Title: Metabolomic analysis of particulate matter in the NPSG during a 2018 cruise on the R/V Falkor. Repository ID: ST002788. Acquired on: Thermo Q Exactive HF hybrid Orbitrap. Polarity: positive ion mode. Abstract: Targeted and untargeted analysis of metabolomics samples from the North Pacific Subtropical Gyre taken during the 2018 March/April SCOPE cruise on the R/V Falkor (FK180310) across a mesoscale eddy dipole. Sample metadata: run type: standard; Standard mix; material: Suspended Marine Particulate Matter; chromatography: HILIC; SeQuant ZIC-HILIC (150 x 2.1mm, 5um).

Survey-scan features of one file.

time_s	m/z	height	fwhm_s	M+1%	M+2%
677	148.097	3.6e4	13	-	-
677	195.088	3.2e4	6	-	-
677	187.144	2.8e4	7	-	-
679	115.123	4.7e4	53	-	-
679	99.532	4.2e4	5	-	-
679	117.102	4.1e4	8	-	-
679	290.269	3.7e4	5	-	-
679	227.272	3.7e4	25	-	-
680	113.096	4.5e4	95	-	-
680	183.161	3.1e4	16	-	-
681	414.980	7.0e4	131	-	-
681	273.133	5.3e4	66	-	-
681	454.961	5.1e4	94	-	-
681	178.986	4.6e4	50	-	-
681	112.040	2.9e4	6	-	-
682	354.978	3.8e4	22	-	-
682	149.082	3.7e4	16	-	-
682	499.951	3.5e4	10	-	-
682	216.123	3.2e4	6	-	-
682	126.091	3.1e4	5	-	-
682	108.081	3.0e4	11	-	-
683	167.071	4.0e4	12	-	-
683	225.148	3.7e4	6	-	-
684	95.049	7.4e4	14	-	-
684	130.967	4.0e4	14	-	-
684	65.012	3.2e4	10	-	-
685	134.999	5.0e4	35	-	-
685	217.006	4.3e4	72	-	-
685	85.077	4.2e4	6	-	-
686	179.997	5.9e4	109	-	-
687	182.024	8.2e4	196	-	-
687	218.003	4.7e4	26	-	-
687	213.160	4.0e4	14	-	-
687	346.222	3.9e4	8	-	-
687	177.091	3.6e4	18	-	-
687	115.095	3.5e4	11	-	-
687	114.103	3.4e4	9	-	-
687	96.958	4.1e4	38	-	-
687	292.139	4.0e4	8	-	-
687	294.191	3.8e4	8	-	-
687	172.116	2.9e4	8	-	-
688	140.021	1.2e5	427	-	-
688	152.047	4.6e4	27	-	-
688	114.055	3.4e4	11	-	-
688	266.160	3.1e4	6	-	-
689	305.072	7.3e4	32	-	-
689	397.972	6.4e4	162	-	-
689	223.987	6.2e4	127	-	-
689	647.884	5.4e4	38	-	-
689	503.912	5.1e4	38	-	-
689	243.016	5.0e4	117	-	-
689	120.033	4.6e4	33	-	-
689	306.155	4.4e4	22	-	-
689	175.112	3.8e4	13	-	-
689	290.269	3.5e4	21	-	-
689	436.254	3.5e4	8	-	-
689	153.077	3.3e4	16	-	-
689	394.007	3.0e4	9	-	-
690	500.949	4.1e4	28	-	-
691	99.532	4.0e4	12	-	-
692	178.123	4.9e4	58	-	-
692	151.123	4.1e4	34	-	-
692	189.076	3.8e4	15	-	-
692	137.984	3.0e4	9	-	-
693	224.037	7.6e4	207	-	-
693	163.112	4.4e4	166	-	-
693	199.169	4.1e4	12	-	-
693	253.180	3.9e4	17	-	-
693	135.102	3.7e4	14	-	-
693	292.139	3.3e4	5	-	-
694	365.106	8.5e4	17	-	-
694	234.185	6.3e4	8	-	-
694	130.933	4.7e4	78	-	-
694	122.689	4.7e4	14	-	-
694	102.055	4.4e4	63	-	-
694	207.102	4.2e4	7	-	-
694	123.394	4.0e4	13	-	-
694	244.191	4.0e4	6	-	-
694	302.160	3.2e4	14	-	-
694	228.232	3.0e4	10	-	-
695	127.075	1.2e5	11	-	-
695	212.074	6.3e4	58	-	-
695	112.087	5.6e4	89	-	-
695	103.051	5.4e4	54	-	-
695	145.050	5.2e4	37	-	-
695	84.056	4.6e4	43	-	-
695	96.056	4.2e4	7	-	-
695	127.039	4.1e4	13	-	-
695	207.073	4.1e4	19	-	-
695	146.129	3.9e4	33	-	-
695	97.040	3.8e4	14	-	-
695	280.176	3.8e4	12	-	-
695	206.103	3.4e4	10	-	-
695	231.123	3.3e4	9	-	-
695	499.952	3.2e4	5	-	-
696	325.113	9.4e4	21	-	-
696	85.029	7.2e4	35	-	-
696	142.048	5.0e4	38	-	-
696	207.018	4.1e4	91	-	-
696	210.113	4.1e4	24	-	-
